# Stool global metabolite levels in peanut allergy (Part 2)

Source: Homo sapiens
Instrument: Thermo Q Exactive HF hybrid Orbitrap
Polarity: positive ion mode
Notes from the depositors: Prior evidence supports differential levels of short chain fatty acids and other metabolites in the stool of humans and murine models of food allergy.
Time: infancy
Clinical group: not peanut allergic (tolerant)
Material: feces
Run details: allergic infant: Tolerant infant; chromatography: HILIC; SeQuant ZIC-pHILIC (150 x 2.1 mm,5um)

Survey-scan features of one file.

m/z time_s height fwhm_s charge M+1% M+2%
289.1131 776 2.0e5 14 - - -
233.1504 776 1.6e5 12 - - -
88.0764 776 1.5e5 50 - - -
380.2011 777 1.7e5 18 - - -
380.2042 779 1.9e5 10 1 21 -
106.0868 780 2.9e5 23 - - -
198.1607 780 1.2e5 20 - - -
262.1514 781 5.1e5 10 1 4 -
303.1203 781 9.9e4 13 - - -
267.1711 784 2.2e5 8 - - -
289.1605 784 1.9e5 15 1 14 25
373.1566 784 1.0e5 14 - - -
289.1628 785 1.7e5 15 1 15 -
351.1768 788 5.9e5 13 1 11 -
156.0772 788 4.5e5 83 - - -
234.1454 788 3.4e5 13 1 5 -
218.1504 789 3.5e5 18 1 6 -
261.1566 789 2.1e5 13 1 9 -
309.1655 792 5.7e5 9 1 8 -
261.1550 792 1.8e5 16 1 10 -
276.1201 792 1.4e5 6 - - -
309.1661 793 5.6e5 14 1 8 -
152.1285 793 3.0e5 67 - - -
523.2046 793 1.2e5 28 1 27 -
446.2225 793 1.1e5 15 1 19 -
446.2269 793 1.0e5 14 1 19 -
223.6161 794 5.2e5 11 - - -
213.0986 794 4.3e5 65 - - -
209.6065 794 1.5e5 11 - - -
90.0920 794 1.2e5 111 - - -
304.1879 794 1.0e5 14 - - -
189.1602 796 2.5e5 18 - - -
128.9540 797 1.3e5 35 - - -
304.1619 799 3.9e5 11 1 8 -
116.1075 799 2.2e5 21 - - -
161.1288 800 5.1e5 23 1 6 -
97.9920 803 3.4e5 36 - - -
279.1570 806 1.0e5 33 - - -
234.0774 807 5.9e5 40 1 4 -
383.2273 807 3.1e5 14 1 14 -
357.1243 807 1.3e5 8 - - -
104.1075 808 4.8e5 22 - - -
152.1074 808 1.3e5 22 - - -
147.1132 808 1.1e5 39 - - -
190.1190 810 3.1e5 10 1 6 6
214.0911 810 2.1e5 61 - - -
276.1561 811 1.9e5 15 1 14 -
241.1163 811 1.3e5 10 - - -
269.1206 811 1.3e5 13 - - -
279.1537 811 9.8e4 26 - - -
163.1331 812 5.8e5 125 - - -
471.2201 812 2.6e5 17 1 20 -
81.0535 812 1.8e5 63 - - -
276.1543 812 1.7e5 17 1 16 -
233.1503 812 1.4e5 11 - - -
269.1228 812 1.3e5 13 - - -
493.2029 812 1.1e5 17 1 28 -
219.6142 815 1.2e5 18 2 14 -
493.1976 816 1.2e5 19 1 25 -
471.2163 817 2.8e5 13 1 18 -
224.1135 819 1.4e5 23 - - -
391.1689 819 1.3e5 14 1 23 -
134.0816 819 1.3e5 11 - - -
159.1854 820 2.3e5 5 - - -
246.2508 820 2.3e5 5 - - -
689.2143 821 1.1e5 14 - - -
391.1728 821 1.1e5 11 1 28 -
320.1628 822 1.5e5 16 1 24 -
146.0967 824 2.2e5 25 - - -
295.1509 824 1.7e5 31 1 19 -
137.9842 824 1.3e5 14 - - -
105.0428 824 1.0e5 14 - - -
123.1001 825 5.4e5 20 - - -
246.2517 825 3.1e5 6 1 12 -
341.1412 825 2.5e5 15 - - -
341.1441 825 2.4e5 15 - - -
180.1597 825 1.6e5 63 - - -
301.1514 825 1.1e5 17 - - -
229.1539 825 9.7e4 28 - - -
295.1483 826 2.1e5 26 - - -
255.1340 826 1.3e5 41 - - -
202.2280 826 1.1e5 42 - - -
159.1135 827 3.8e5 19 - - -
246.1124 827 3.2e5 24 1 11 -
248.1862 827 2.9e5 25 - - -
104.1075 830 1.6e5 7 - - -
684.2536 830 1.4e5 30 1 33 -
287.1471 831 1.4e5 19 - - -
287.1445 831 1.4e5 17 - - -
146.0815 831 1.1e5 6 - - -
160.1466 832 3.4e5 19 - - -
176.1033 832 2.2e5 6 - - -
171.1495 832 2.2e5 133 - - -
164.0670 832 1.4e5 57 - - -
146.1178 832 1.3e5 29 - - -
88.0763 834 1.2e5 66 - - -
202.1552 834 1.0e5 11 - - -
159.1863 835 2.2e5 15 - - -
159.1844 835 2.2e5 10 - - -
194.1024 835 1.1e5 20 - - -
383.1169 836 3.0e5 20 1 13 -
383.1140 836 3.0e5 20 1 13 -
169.0975 836 2.3e5 162 - - -
214.0909 836 1.9e5 14 - - -
690.2120 836 1.1e5 14 - - -
277.1895 836 1.1e5 23 - - -
219.1343 837 1.7e5 15 - - -
177.1024 839 2.0e5 37 - - -
105.0428 839 1.1e5 15 - - -
159.1122 840 2.3e5 6 - - -
156.0772 841 1.6e5 66 - - -
202.1553 841 1.0e5 11 - - -
146.0968 842 1.4e5 18 - - -
277.1515 842 1.4e5 11 - - -
294.6416 842 1.1e5 15 - - -
277.1494 844 1.3e5 17 - - -
128.9538 845 3.9e5 36 - - -
74.0972 845 1.9e5 169 - - -
194.1027 845 1.0e5 29 - - -
214.0910 846 1.8e5 42 - - -
294.6387 846 1.5e5 16 - - -
689.2127 848 2.0e5 25 - - -
132.1022 850 5.1e5 28 - - -
180.0447 850 3.9e5 112 - - -
132.1387 850 2.2e5 17 - - -
130.0864 850 1.0e5 9 - - -
234.1082 851 9.9e4 5 - - -
171.1130 856 5.0e5 54 - - -
227.1004 856 2.2e5 9 1 6 -
228.1713 856 1.3e5 17 - - -
105.0429 856 1.1e5 37 - - -
228.1704 858 1.4e5 26 - - -
184.1448 861 2.1e5 24 1 6 -
132.1022 864 5.0e5 34 - - -
137.1077 864 2.9e5 22 1 7 -
236.1840 866 6.3e5 108 - - -
233.1250 866 1.1e5 17 - - -
146.0815 866 1.1e5 39 - - -
234.1087 867 4.6e5 18 - - -
97.9919 871 6.0e5 66 - - -
195.1131 872 6.3e5 19 1 7 -
128.0711 874 1.0e5 16 - - -
168.9461 875 9.8e4 24 - - -
146.9805 877 3.2e5 59 - - -
137.9842 877 2.6e5 44 - - -
209.1289 877 2.0e5 20 - - -
145.1646 877 1.2e5 17 - - -
72.0815 879 1.9e5 39 - - -
187.1552 879 1.2e5 8 - - -
164.0672 879 9.8e4 21 - - -
145.1654 880 3.2e5 7 - - -
242.6413 882 2.0e5 23 2 29 -
187.1556 884 1.3e5 12 - - -
213.1427 886 3.6e5 8 - - -
137.9840 886 2.4e5 10 - - -
180.1596 886 1.7e5 58 - - -
213.0991 886 1.4e5 9 - - -
152.1283 887 4.3e5 88 - - -
279.1568 887 1.2e5 18 - - -
144.9826 888 3.1e5 26 - - -
131.1181 888 1.2e5 19 - - -
151.0947 888 1.2e5 26 - - -
103.1235 889 2.2e5 11 - - -
105.0705 889 1.5e5 6 - - -
187.1559 889 1.2e5 8 - - -
145.5173 889 1.2e5 7 - - -
164.0667 889 1.0e5 10 - - -
88.0763 891 1.2e5 13 - - -
323.1436 892 1.1e5 14 - - -
180.1597 893 1.4e5 17 - - -
145.0706 895 4.1e5 12 - - -
167.1179 895 1.4e5 10 - - -
149.0231 895 1.1e5 17 - - -
236.1831 896 3.9e5 80 - - -
142.9389 896 3.4e5 10 - - -
300.3398 896 3.1e5 8 - - -
87.1003 896 2.8e5 7 - - -
145.5174 896 2.4e5 20 - - -
105.0427 896 1.1e5 9 - - -
147.1337 897 3.4e5 28 - - -
392.2048 897 1.7e5 24 - - -
152.1068 897 1.7e5 17 - - -
152.1073 897 1.5e5 25 - - -
262.8873 897 1.1e5 6 - - -
439.1542 897 1.1e5 9 - - -
251.1496 897 9.7e4 10 - - -
166.1440 898 1.8e5 24 - - -
145.6804 898 1.2e5 9 - - -
144.7203 900 2.6e5 23 - - -
180.1596 900 1.8e5 11 - - -
354.2833 900 1.7e5 51 - - -
144.5901 900 1.4e5 11 - - -
69.0705 900 1.3e5 10 - - -
144.8935 900 1.2e5 25 - - -
338.3410 900 1.1e5 8 - - -
118.0868 901 3.6e5 20 - - -
144.7513 901 2.9e5 21 - - -
142.9388 901 2.8e5 10 - - -
167.1182 902 2.2e5 15 - - -
171.1495 902 2.1e5 17 - - -
